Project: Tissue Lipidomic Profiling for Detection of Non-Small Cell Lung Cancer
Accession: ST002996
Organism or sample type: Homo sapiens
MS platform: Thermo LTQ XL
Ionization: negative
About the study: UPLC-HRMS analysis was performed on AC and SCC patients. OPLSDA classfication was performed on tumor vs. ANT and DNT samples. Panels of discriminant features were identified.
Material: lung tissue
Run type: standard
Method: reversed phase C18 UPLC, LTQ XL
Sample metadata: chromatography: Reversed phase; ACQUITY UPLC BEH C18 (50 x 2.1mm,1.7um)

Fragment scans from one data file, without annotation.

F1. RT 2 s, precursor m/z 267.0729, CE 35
pic 112.9842 intensité 100; pic 126.9035 intensité 81; pic 68.9945 intensité 50; pic 57.0412 intensité 27

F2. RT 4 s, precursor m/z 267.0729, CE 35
pic 126.9037 intensité 100; pic 112.9832 intensité 33; pic 68.9943 intensité 33; pic 51.9887 intensité 21; pic 53.0371 intensité 18

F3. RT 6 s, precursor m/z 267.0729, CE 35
pic 126.9036 intensité 100; pic 112.9842 intensité 100; pic 68.9942 intensité 49; pic 247.0995 intensité 33; pic 258.8073 intensité 28

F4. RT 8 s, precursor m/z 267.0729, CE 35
pic 126.9036 intensité 100; pic 112.9842 intensité 85; pic 68.9944 intensité 29; pic 169.1198 intensité 28

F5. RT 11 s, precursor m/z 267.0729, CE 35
pic 126.9039 intensité 100; pic 91.4847 intensité 42; pic 68.9943 intensité 35; pic 112.9840 intensité 30; pic 79.6824 intensité 21; pic 109.3147 intensité 21; pic 61.7063 intensité 21; pic 93.3008 intensité 20; pic 62.1285 intensité 20; pic 66.5312 intensité 20; pic 54.1078 intensité 19; pic 59.3169 intensité 16

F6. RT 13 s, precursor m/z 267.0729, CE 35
pic 126.9035 intensité 100; pic 112.9842 intensité 65; pic 68.9941 intensité 40; pic 85.9438 intensité 28

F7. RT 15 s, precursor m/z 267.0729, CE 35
pic 126.9043 intensité 100; pic 112.9843 intensité 59; pic 178.2060 intensité 21; pic 246.7807 intensité 19; pic 219.0173 intensité 19; pic 142.8938 intensité 19; pic 128.9740 intensité 18; pic 101.8550 intensité 17; pic 139.1626 intensité 17

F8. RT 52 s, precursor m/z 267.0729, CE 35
pic 135.0300 intensité 100; pic 126.9038 intensité 49; pic 267.0746 intensité 12; pic 68.9942 intensité 11; pic 112.9840 intensité 10

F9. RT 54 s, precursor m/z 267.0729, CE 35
pic 135.0300 intensité 100; pic 126.9041 intensité 74; pic 112.9842 intensité 21; pic 144.9084 intensité 11; pic 229.0091 intensité 9; pic 161.1613 intensité 9

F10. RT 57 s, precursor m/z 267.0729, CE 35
pic 126.9041 intensité 100; pic 135.0299 intensité 90; pic 68.9942 intensité 25; pic 267.0732 intensité 24; pic 112.9843 intensité 23; pic 138.0254 intensité 17; pic 54.9059 intensité 15; pic 63.9491 intensité 13

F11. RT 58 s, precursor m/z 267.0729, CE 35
pic 126.9039 intensité 100; pic 135.0297 intensité 40; pic 112.9842 intensité 31; pic 68.9941 intensité 16; pic 84.0074 intensité 16; pic 94.9982 intensité 15; pic 228.0751 intensité 15; pic 234.7419 intensité 14; pic 90.9363 intensité 13; pic 96.0350 intensité 13; pic 101.0932 intensité 13

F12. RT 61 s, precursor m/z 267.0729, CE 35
pic 126.9039 intensité 100; pic 112.9846 intensité 39; pic 135.0303 intensité 28; pic 99.8660 intensité 18; pic 161.8606 intensité 17; pic 59.0055 intensité 15; pic 77.0376 intensité 15; pic 130.1613 intensité 15; pic 74.9177 intensité 14; pic 141.8623 intensité 14
